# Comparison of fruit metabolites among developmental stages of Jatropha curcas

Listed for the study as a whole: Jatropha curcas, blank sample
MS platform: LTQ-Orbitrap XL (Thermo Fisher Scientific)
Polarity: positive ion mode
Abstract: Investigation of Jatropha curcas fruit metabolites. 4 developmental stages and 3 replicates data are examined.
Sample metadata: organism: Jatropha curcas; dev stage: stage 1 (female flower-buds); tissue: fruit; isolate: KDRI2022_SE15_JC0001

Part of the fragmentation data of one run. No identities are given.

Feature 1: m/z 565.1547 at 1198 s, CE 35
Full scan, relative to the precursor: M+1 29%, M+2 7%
ProductMz  height
427.158  205
428.146  76
499.147  145
511.114  192
512.189  93
529.061  390
530.114  154
547.033  999
548.101  409
549.091  83

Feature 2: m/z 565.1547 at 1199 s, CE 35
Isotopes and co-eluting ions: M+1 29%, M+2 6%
ProductMz  height
427.111  256
445.137  69
481.085  73
499.077  192
511.053  231
512.152  70
528.997  432
530.108  103
547.045  999
548.035  195

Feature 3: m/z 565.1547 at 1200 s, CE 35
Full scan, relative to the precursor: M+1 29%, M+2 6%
ProductMz  height
427.105  227
428.130  63
445.111  73
481.078  77
499.115  161
511.047  204
529.057  419
530.083  102
547.019  999
548.074  252

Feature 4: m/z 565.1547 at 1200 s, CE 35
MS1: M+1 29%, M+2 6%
ProductMz  height
427.147  211
428.158  69
499.141  138
511.116  182
512.171  82
529.106  370
530.159  150
547.072  999
548.079  346
549.164  73

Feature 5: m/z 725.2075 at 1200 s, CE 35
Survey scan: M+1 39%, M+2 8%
ProductMz  height
271.138  156
289.069  403
417.088  155
426.922  287
435.030  554
453.061  147
554.977  433
573.096  699
579.110  999
599.064  213

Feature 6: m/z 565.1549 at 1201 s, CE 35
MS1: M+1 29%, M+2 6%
ProductMz  height
427.096  265
445.094  86
481.107  87
499.056  187
511.061  240
512.159  67
529.060  449
530.141  101
547.062  999
548.130  191

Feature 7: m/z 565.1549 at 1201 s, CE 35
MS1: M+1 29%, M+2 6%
ProductMz  height
427.126  214
445.107  61
481.166  64
499.087  163
511.068  196
512.148  61
529.060  403
530.085  105
547.028  999
548.058  236

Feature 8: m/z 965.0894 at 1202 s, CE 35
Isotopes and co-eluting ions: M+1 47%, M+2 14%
ProductMz  height
337.057  53
407.122  62
427.090  163
435.027  64
453.036  999
454.002  179
462.995  89
484.981  475
486.016  73
946.909  83

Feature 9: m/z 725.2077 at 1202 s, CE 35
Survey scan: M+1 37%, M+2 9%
ProductMz  height
289.057  416
411.149  156
417.121  178
426.980  283
435.047  569
555.200  376
557.060  136
573.101  661
578.958  999
599.139  225

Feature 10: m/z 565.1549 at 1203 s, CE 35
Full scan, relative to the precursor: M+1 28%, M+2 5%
ProductMz  height
427.120  241
445.091  69
481.129  70
499.060  208
511.075  251
512.107  78
529.045  417
530.114  108
547.064  999
548.085  194

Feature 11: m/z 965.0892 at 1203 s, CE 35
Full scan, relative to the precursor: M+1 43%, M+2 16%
ProductMz  height
336.984  58
407.043  56
427.030  166
435.047  58
453.007  999
454.052  190
463.064  81
485.063  424
486.077  77
946.887  69

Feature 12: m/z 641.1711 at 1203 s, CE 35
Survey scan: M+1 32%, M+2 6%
ProductMz  height
317.127  150
479.039  999

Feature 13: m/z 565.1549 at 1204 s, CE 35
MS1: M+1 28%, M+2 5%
ProductMz  height
427.071  42
428.185  247
446.199  62
458.189  44
470.219  39
482.137  97
500.083  198
512.046  284
530.052  480
548.054  999

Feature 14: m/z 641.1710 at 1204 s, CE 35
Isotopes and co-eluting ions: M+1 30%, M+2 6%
ProductMz  height
317.125  149
479.046  999

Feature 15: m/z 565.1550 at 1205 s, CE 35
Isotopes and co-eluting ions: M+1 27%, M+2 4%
ProductMz  height
427.108  243
445.120  82
481.113  94
499.059  194
511.070  209
512.222  59
529.044  420
530.106  92
547.048  999
548.106  155

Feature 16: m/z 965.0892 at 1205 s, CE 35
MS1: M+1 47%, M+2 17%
ProductMz  height
337.121  66
407.042  57
427.106  153
435.055  68
453.068  999
454.104  178
463.025  84
485.003  454
486.051  83
946.982  67

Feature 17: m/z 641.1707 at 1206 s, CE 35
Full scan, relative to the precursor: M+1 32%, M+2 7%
ProductMz  height
317.154  152
479.036  999

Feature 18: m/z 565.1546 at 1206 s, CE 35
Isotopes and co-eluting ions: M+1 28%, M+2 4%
ProductMz  height
427.110  238
445.058  70
481.166  76
499.101  193
511.086  233
512.152  62
529.118  420
530.096  92
547.072  999
548.088  188

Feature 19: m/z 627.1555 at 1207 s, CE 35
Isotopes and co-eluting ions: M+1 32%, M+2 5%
ProductMz  height
303.099  401
465.029  999

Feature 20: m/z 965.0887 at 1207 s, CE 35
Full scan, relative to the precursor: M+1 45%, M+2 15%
ProductMz  height
337.010  52
407.120  49
427.014  150
435.069  68
453.045  999
463.078  83
485.067  437
914.998  51
932.894  45
946.983  58

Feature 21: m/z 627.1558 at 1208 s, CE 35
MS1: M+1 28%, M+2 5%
ProductMz  height
303.121  376
465.036  999

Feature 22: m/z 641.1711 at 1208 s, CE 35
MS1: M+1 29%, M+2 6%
ProductMz  height
317.118  147
479.103  999

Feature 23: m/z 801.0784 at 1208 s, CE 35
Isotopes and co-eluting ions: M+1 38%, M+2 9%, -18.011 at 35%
ProductMz  height
246.963  74
275.046  210
303.057  174
318.987  120
321.052  156
337.041  999
338.017  107
339.040  427
465.176  82
783.032  111

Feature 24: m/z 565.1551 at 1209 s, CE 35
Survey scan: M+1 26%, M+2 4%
ProductMz  height
409.192  52
427.091  324
445.135  72
457.053  57
469.183  38
481.147  105
499.186  210
511.097  304
529.051  485
547.015  999

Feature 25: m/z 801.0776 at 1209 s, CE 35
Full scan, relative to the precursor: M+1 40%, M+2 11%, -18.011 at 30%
ProductMz  height
247.012  90
275.002  241
303.161  153
319.023  130
321.062  166
337.052  999
338.047  120
339.043  409
465.175  96
783.016  117

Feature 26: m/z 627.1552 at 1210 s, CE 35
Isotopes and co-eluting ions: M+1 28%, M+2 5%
ProductMz  height
303.111  389
465.023  999
607.229  21

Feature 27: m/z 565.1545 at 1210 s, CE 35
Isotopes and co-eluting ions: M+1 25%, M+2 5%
ProductMz  height
427.159  274
445.098  67
481.136  90
499.095  181
511.095  270
512.112  67
529.107  508
530.166  104
547.065  999
548.099  184

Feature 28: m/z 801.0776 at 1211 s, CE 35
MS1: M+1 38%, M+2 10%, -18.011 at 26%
ProductMz  height
275.068  192
277.099  83
303.023  145
318.973  137
321.089  130
337.018  999
338.242  202
339.085  359
465.195  101
783.045  129

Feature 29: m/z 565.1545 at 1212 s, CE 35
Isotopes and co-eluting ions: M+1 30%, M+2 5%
ProductMz  height
427.098  264
445.093  80
481.077  89
499.049  205
511.057  244
512.114  60
529.031  457
530.135  92
547.025  999
548.073  172

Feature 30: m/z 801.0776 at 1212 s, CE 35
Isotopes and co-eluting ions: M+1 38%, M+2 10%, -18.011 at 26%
ProductMz  height
274.992  221
276.032  155
303.160  165
304.116  113
320.961  138
337.064  999
338.092  652
339.006  329
340.055  288
783.971  267

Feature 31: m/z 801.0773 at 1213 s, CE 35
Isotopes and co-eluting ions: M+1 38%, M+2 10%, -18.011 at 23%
ProductMz  height
275.028  212
303.168  151
319.131  101
320.976  148
337.024  999
338.141  152
339.017  365
462.973  64
465.084  88
782.967  116

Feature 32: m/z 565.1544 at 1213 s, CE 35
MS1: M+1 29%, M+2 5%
ProductMz  height
427.104  162
445.117  74
457.141  72
481.097  69
499.057  197
511.092  179
529.071  357
530.081  72
547.068  999
548.099  169

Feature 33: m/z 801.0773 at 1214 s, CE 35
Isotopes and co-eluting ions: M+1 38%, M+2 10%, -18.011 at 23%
ProductMz  height
275.048  313
276.103  151
303.050  167
319.037  161
321.086  178
337.027  999
338.069  586
339.090  362
340.037  272
784.094  291

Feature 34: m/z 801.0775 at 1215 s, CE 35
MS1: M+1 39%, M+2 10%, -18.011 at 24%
ProductMz  height
247.134  71
275.043  226
303.148  112
319.033  133
321.035  128
337.071  999
338.078  105
339.030  383
463.034  84
783.019  117

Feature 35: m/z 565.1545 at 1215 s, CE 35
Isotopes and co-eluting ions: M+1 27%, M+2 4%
ProductMz  height
427.131  95
445.132  90
457.037  95
469.096  64
481.109  75
499.108  204
511.062  119
529.088  270
547.078  999
548.055  182

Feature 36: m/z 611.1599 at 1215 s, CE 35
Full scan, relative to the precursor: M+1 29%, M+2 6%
ProductMz  height
195.100  26
287.092  327
365.231  21
397.252  154
398.301  32
448.370  238
449.136  999
577.234  34

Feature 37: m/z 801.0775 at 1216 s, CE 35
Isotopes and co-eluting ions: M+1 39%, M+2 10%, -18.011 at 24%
ProductMz  height
275.033  320
276.106  142
303.138  216
318.990  155
321.030  171
337.012  999
337.998  650
339.018  358
340.156  287
784.038  252

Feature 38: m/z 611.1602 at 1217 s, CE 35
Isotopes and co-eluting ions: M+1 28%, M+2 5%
ProductMz  height
287.143  318
397.219  83
448.505  198
449.123  999

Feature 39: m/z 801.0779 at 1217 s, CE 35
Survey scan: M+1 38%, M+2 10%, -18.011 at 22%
ProductMz  height
275.176  189
277.103  72
303.141  113
319.094  132
320.976  145
337.016  999
338.155  118
339.060  316
465.168  79
782.906  134

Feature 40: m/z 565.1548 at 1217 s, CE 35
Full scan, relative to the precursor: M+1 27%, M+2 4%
ProductMz  height
427.064  71
445.084  95
457.095  86
469.116  68
481.095  60
499.091  189
511.100  100
529.069  225
547.023  999
548.103  154

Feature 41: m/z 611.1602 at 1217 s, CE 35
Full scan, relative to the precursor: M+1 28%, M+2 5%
ProductMz  height
287.092  283
288.136  27
449.054  999
450.134  113

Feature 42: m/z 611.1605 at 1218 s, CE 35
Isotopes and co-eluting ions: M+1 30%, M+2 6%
ProductMz  height
287.138  298
397.277  48
449.030  999

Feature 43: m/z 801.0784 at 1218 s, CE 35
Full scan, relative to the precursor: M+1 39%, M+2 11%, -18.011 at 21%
ProductMz  height
275.102  192
303.112  114
319.018  102
320.900  149
337.043  999
338.077  133
339.031  336
462.953  74
465.217  73
783.098  89

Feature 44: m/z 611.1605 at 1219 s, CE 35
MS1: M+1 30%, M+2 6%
ProductMz  height
287.122  302
288.081  26
449.022  999
450.079  86

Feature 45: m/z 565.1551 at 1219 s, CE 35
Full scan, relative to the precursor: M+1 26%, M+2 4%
ProductMz  height
427.133  66
445.073  92
457.104  83
469.187  67
481.118  66
499.094  185
511.093  111
529.102  242
547.048  999
548.074  150

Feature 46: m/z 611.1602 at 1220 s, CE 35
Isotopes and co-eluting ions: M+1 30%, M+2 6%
ProductMz  height
287.163  260
397.198  52
449.030  999

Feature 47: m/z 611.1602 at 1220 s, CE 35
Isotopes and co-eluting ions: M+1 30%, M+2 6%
ProductMz  height
287.132  285
288.146  27
449.083  999
450.080  91

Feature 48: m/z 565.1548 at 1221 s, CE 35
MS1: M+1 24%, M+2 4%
ProductMz  height
409.059  20
427.073  108
445.184  91
457.111  91
469.088  66
481.066  71
499.072  204
511.230  131
529.054  309
547.047  999

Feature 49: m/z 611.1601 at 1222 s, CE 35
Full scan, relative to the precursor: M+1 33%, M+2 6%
ProductMz  height
287.085  277
397.229  87
448.979  999
577.260  20

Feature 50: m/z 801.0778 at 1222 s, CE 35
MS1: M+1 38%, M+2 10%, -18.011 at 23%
ProductMz  height
273.091  67
275.060  176
277.092  68
303.131  127
319.020  98
320.990  115
337.038  999
338.248  176
339.071  247
783.129  71

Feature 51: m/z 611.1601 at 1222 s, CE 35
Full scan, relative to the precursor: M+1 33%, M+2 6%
ProductMz  height
287.112  268
288.136  27
398.257  21
449.087  999
450.077  89

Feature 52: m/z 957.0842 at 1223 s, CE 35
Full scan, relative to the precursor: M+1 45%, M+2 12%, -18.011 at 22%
ProductMz  height
302.937  96
336.996  451
431.154  115
449.112  286
459.075  426
477.028  999
494.967  172
603.053  193
621.050  107
938.920  262

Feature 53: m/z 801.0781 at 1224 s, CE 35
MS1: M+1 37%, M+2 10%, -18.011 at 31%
ProductMz  height
273.085  64
275.164  205
303.043  114
318.989  102
321.052  112
337.033  999
338.047  131
339.047  296
463.036  78
783.001  115

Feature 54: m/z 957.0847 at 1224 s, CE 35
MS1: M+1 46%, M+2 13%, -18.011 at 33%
ProductMz  height
303.054  105
336.975  417
431.042  114
449.071  288
459.038  432
476.932  999
494.872  130
603.156  148
621.105  107
939.067  212

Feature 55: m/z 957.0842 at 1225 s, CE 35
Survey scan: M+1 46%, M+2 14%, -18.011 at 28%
ProductMz  height
274.999  133
337.035  489
430.994  154
448.998  358
459.026  475
477.033  999
477.995  187
494.950  172
602.983  203
938.948  460

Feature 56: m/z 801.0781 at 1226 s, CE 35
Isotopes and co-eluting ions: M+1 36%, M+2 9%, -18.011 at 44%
ProductMz  height
275.060  185
303.128  115
319.073  113
320.996  105
337.058  999
338.058  128
339.090  272
462.981  63
465.192  64
783.015  85

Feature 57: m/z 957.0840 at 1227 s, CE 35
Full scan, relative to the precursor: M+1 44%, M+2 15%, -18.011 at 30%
ProductMz  height
275.156  100
337.022  412
431.066  97
449.027  328
459.038  338
476.983  999
477.997  124
494.928  177
603.051  146
938.891  326

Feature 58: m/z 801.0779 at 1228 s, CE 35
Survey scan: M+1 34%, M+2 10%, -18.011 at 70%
ProductMz  height
273.071  64
274.992  248
277.049  77
303.100  149
319.062  138
321.169  134
337.034  999
338.976  300
465.100  78
783.042  141

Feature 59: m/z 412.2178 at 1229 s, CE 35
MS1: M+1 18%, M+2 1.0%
ProductMz  height
233.127  98
245.194  125
259.029  159
262.985  999
277.066  67
294.899  851
299.087  134
365.082  170
383.087  160
394.861  333

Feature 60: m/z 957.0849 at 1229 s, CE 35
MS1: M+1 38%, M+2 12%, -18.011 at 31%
ProductMz  height
275.079  102
303.109  76
337.026  339
449.077  343
459.059  224
476.938  999
494.889  169
603.093  117
621.110  93
938.895  150

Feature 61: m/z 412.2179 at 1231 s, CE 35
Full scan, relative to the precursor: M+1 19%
ProductMz  height
233.150  96
245.166  124
259.090  167
262.979  999
294.338  118
294.958  699
299.091  192
365.118  255
383.100  277
395.200  258

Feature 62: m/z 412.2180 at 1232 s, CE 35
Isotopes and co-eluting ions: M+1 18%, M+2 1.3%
ProductMz  height
233.103  94
245.154  103
259.025  181
263.007  999
294.841  743
299.101  320
365.119  391
383.058  384
393.935  61
395.071  519

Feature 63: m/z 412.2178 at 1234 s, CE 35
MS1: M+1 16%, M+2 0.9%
ProductMz  height
184.092  229
233.065  103
245.114  158
258.991  194
262.292  93
263.126  999
295.003  680
299.131  111
365.196  138
394.320  185

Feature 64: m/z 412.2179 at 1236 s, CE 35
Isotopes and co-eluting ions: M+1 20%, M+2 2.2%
ProductMz  height
184.041  642
245.127  147
259.052  203
263.172  999
276.888  110
294.917  842
299.101  238
365.099  288
394.296  382
395.185  148

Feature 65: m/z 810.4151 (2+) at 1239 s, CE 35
ProductMz  height
666.017  292
679.880  591
680.493  374
722.582  191
736.337  999
737.038  707
788.072  277
801.781  542
1164.437  353
1165.486  179

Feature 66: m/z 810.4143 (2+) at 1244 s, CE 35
ProductMz  height
679.865  343
680.523  257
722.679  165
736.568  999
788.147  150
801.811  324
1065.490  85
1164.444  215
1165.501  105
1221.595  89

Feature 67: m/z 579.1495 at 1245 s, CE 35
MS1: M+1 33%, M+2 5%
ProductMz  height
247.157  186
289.106  235
291.038  509
301.036  252
409.109  999
411.099  224
426.958  767
435.168  276
452.994  518
560.977  459

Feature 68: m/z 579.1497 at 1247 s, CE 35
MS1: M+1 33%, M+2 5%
ProductMz  height
247.107  205
289.023  323
291.082  626
301.051  245
409.018  999
411.218  248
426.999  941
435.100  302
453.049  569
561.019  559

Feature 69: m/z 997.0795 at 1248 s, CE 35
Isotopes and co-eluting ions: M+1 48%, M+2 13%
ProductMz  height
337.049  480
339.132  263
383.105  650
411.029  273
438.946  999
463.149  422
466.958  407
484.892  460
491.034  955
498.904  281

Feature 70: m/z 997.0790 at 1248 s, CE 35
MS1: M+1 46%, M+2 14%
ProductMz  height
337.085  488
339.040  311
383.000  775
410.908  275
438.975  989
463.047  461
466.985  385
484.927  531
491.006  999
498.950  344

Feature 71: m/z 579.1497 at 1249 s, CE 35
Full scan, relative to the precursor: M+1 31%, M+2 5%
ProductMz  height
247.079  204
289.138  271
291.080  586
301.082  265
409.042  999
411.164  230
426.963  848
435.109  330
453.031  469
561.016  573

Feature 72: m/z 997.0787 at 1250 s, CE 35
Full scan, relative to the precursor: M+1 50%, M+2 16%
ProductMz  height
337.049  511
339.059  290
383.084  807
410.894  290
438.968  999
463.045  447
466.865  352
484.859  490
491.039  890
499.017  325

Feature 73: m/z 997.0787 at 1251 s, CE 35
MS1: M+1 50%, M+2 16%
ProductMz  height
337.020  417
339.114  307
383.061  694
438.990  943
463.031  447
466.938  403
484.853  469
491.016  999
498.976  331
978.871  296

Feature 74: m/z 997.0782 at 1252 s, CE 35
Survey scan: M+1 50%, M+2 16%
ProductMz  height
337.029  435
339.083  266
383.061  728
410.935  264
438.916  999
463.038  408
466.956  356
484.916  384
491.043  902
498.952  307

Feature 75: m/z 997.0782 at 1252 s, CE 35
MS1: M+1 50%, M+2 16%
ProductMz  height
337.040  410
339.073  336
383.028  772
410.969  290
438.976  882
463.103  438
466.933  388
485.008  470
491.004  999
498.959  282

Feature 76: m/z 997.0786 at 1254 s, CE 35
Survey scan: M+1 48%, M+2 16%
ProductMz  height
337.003  383
339.047  330
383.006  735
438.915  841
463.033  317
466.949  341
484.944  378
491.065  999
492.037  422
978.916  302

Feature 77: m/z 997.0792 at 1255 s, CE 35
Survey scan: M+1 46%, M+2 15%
ProductMz  height
337.086  367
339.049  251
383.046  597
410.965  231
438.964  833
462.973  307
466.924  293
484.943  352
491.072  999
498.981  236

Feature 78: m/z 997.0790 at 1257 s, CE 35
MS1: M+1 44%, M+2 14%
ProductMz  height
337.018  338
339.079  264
383.028  683
410.997  253
438.969  908
463.138  345
466.980  324
484.929  385
491.015  999
498.926  230

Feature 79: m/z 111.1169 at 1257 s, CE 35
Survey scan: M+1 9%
ProductMz  height
55.012  28
69.062  999
83.057  48

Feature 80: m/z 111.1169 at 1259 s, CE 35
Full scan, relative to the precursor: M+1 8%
ProductMz  height
55.085  26
69.017  999
83.030  43

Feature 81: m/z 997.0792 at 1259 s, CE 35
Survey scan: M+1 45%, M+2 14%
ProductMz  height
337.003  394
339.089  315
383.025  767
410.958  276
439.039  935
463.006  407
467.009  357
484.995  359
491.039  999
499.049  278

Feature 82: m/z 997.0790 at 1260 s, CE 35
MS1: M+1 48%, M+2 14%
ProductMz  height
303.135  246
337.041  351
383.098  656
411.020  280
438.992  827
463.013  338
466.893  270
484.906  391
491.086  999
978.831  246

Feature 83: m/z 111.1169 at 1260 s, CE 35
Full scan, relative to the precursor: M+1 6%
ProductMz  height
55.040  23
69.030  999
83.035  50
90.514  49

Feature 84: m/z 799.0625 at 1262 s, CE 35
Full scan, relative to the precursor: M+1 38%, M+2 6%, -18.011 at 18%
ProductMz  height
235.039  36
245.093  42
273.073  64
275.151  32
319.001  107
337.011  999
338.118  111
445.010  31
463.035  68
780.921  73

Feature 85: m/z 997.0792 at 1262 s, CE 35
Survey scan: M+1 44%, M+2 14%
ProductMz  height
337.042  332
383.049  575
410.954  278
438.958  843
463.038  364
466.957  309
484.953  394
491.025  999
516.986  264
978.817  267

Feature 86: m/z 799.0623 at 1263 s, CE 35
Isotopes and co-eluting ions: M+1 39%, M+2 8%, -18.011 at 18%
ProductMz  height
235.046  40
245.049  44
273.079  50
275.055  36
319.018  104
337.032  999
338.103  110
445.022  43
462.976  73
780.930  82

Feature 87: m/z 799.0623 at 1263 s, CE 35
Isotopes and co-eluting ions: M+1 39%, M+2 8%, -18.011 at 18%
ProductMz  height
235.053  39
245.056  41
273.140  43
275.081  40
318.996  120
337.042  999
338.041  130
445.046  50
463.142  76
780.974  86

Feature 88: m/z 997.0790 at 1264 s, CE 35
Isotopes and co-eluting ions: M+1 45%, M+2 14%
ProductMz  height
337.124  346
339.105  254
382.996  643
438.932  751
463.050  385
466.947  317
484.922  321
491.029  999
516.990  390
978.811  265

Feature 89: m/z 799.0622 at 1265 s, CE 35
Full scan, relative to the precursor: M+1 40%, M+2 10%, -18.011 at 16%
ProductMz  height
235.128  36
273.027  50
275.111  45
301.037  36
319.038  115
337.043  999
338.150  111
444.965  43
463.032  79
780.970  96

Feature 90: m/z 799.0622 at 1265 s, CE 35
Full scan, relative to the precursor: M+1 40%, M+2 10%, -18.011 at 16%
ProductMz  height
235.072  40
245.069  36
273.035  50
275.093  44
319.070  120
337.029  999
338.011  137
445.035  43
463.112  73
780.956  86

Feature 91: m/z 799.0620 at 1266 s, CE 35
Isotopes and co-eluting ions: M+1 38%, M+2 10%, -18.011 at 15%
ProductMz  height
235.115  43
273.030  62
275.066  46
319.015  117
337.018  999
338.077  100
445.075  44
463.054  72
780.966  91
781.965  31

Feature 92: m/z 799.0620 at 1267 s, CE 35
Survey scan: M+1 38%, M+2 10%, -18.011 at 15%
ProductMz  height
235.030  35
245.022  35
273.091  56
275.038  45
319.009  94
337.075  999
338.055  138
445.030  43
463.044  67
780.925  74

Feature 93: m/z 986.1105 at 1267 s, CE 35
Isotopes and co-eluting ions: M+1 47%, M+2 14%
ProductMz  height
337.058  31
780.917  49
798.949  999

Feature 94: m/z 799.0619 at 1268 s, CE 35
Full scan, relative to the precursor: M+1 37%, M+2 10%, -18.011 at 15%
ProductMz  height
235.064  40
245.038  45
273.065  67
275.122  39
319.014  115
337.066  999
338.093  120
445.071  40
463.003  66
780.880  88

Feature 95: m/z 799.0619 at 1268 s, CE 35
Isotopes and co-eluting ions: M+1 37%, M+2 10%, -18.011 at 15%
ProductMz  height
235.094  34
245.053  49
273.048  62
275.104  37
319.029  95
337.042  999
338.050  120
444.953  39
462.988  71
780.967  74

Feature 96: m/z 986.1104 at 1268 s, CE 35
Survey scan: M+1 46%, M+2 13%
ProductMz  height
337.051  33
780.944  55
798.921  999
800.012  22

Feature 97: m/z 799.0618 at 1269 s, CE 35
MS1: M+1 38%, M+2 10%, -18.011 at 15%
ProductMz  height
235.140  38
245.058  41
273.054  61
275.128  46
318.988  100
337.057  999
338.088  106
445.065  40
463.052  77
780.961  95

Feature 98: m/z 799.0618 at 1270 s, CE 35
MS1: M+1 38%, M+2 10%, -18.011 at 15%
ProductMz  height
234.998  38
245.017  40
273.066  40
275.051  32
318.993  105
337.048  999
338.040  117
445.052  36
463.032  64
780.948  85

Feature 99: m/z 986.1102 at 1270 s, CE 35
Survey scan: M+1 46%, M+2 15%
ProductMz  height
337.156  30
780.983  44
798.921  999
799.956  23

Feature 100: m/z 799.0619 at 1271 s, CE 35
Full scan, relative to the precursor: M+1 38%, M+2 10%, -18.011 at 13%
ProductMz  height
245.095  33
273.028  50
275.101  37
301.035  38
319.005  105
337.014  999
338.056  110
445.069  40
463.165  77
780.922  87

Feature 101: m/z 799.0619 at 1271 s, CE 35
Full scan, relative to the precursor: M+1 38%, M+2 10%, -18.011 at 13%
ProductMz  height
235.085  35
245.039  35
272.987  62
275.098  44
319.007  99
337.003  999
338.049  125
444.946  39
463.052  57
780.930  86

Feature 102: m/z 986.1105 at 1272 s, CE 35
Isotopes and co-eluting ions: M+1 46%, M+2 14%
ProductMz  height
337.064  26
780.965  45
798.923  999
800.016  26

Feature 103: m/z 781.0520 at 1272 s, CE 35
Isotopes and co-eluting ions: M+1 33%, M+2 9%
ProductMz  height
235.157  62
245.158  65
247.074  36
273.033  91
275.039  57
301.074  62
319.066  269
337.009  999
445.073  171
762.905  38

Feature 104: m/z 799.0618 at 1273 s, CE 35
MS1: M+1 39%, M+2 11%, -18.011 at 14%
ProductMz  height
245.018  48
273.068  48
275.117  37
301.059  38
319.051  103
337.046  999
338.071  123
445.054  36
463.056  63
780.980  88

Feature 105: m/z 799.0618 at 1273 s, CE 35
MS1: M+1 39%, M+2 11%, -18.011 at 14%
ProductMz  height
235.038  34
244.970  40
273.013  44
275.115  47
319.010  102
337.042  999
338.042  137
445.077  29
463.006  53
780.919  88

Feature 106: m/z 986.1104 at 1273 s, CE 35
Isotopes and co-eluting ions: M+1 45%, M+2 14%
ProductMz  height
336.989  31
780.974  52
798.909  999
799.978  38

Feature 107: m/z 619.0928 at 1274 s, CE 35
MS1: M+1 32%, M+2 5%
ProductMz  height
191.052  153
209.050  60
213.007  66
233.157  45
237.061  977
261.014  267
278.978  360
297.007  78
430.974  67
448.989  999

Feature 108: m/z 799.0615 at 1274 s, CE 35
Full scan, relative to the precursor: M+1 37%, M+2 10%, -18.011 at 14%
ProductMz  height
235.055  38
245.157  49
273.016  59
275.107  43
319.044  108
337.033  999
338.064  127
445.092  44
463.031  77
780.991  109

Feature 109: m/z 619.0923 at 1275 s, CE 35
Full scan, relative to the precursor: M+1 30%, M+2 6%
ProductMz  height
191.154  132
209.103  63
213.087  45
237.028  999
261.067  194
278.946  316
296.949  66
431.086  57
448.430  77
449.085  818

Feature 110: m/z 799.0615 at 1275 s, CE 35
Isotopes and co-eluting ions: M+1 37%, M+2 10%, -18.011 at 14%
ProductMz  height
235.149  33
245.116  38
273.080  54
275.049  45
318.959  92
337.034  999
338.049  126
444.945  42
463.039  59
780.904  87

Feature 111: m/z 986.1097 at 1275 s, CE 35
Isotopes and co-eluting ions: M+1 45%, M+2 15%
ProductMz  height
337.048  25
780.952  51
798.982  999

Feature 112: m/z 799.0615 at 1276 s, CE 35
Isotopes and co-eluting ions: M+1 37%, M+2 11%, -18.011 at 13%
ProductMz  height
235.120  38
245.135  45
273.030  48
275.090  48
319.092  94
337.040  999
338.138  116
445.038  43
463.075  62
781.012  87

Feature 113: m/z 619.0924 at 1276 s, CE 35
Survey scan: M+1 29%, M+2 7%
ProductMz  height
191.084  139
209.171  60
213.046  53
233.097  43
237.022  999
261.076  202
279.027  334
297.005  65
430.949  66
448.992  849

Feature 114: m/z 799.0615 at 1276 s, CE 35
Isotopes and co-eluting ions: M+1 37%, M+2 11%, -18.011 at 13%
ProductMz  height
235.059  34
245.043  36
273.111  44
275.077  41
319.001  110
337.006  999
338.011  140
463.049  57
780.955  90
781.970  35

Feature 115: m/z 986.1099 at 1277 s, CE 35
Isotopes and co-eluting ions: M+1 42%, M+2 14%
ProductMz  height
337.169  26
780.992  52
798.959  999

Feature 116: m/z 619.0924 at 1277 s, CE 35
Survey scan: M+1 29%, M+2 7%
ProductMz  height
191.080  102
237.066  603
238.039  415
261.048  143
262.021  147
279.012  161
280.099  225
431.908  101
449.000  282
450.141  999

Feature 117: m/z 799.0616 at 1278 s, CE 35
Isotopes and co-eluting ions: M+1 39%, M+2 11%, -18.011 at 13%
ProductMz  height
235.120  39
245.026  41
272.994  59
275.143  46
319.071  106
337.009  999
338.146  97
463.081  63
780.970  107
781.989  39

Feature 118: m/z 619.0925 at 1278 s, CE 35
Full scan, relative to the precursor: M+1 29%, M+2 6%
ProductMz  height
191.132  126
209.038  59
212.967  58
233.124  33
237.015  999
261.130  218
278.966  295
297.023  59
430.937  69
449.055  879
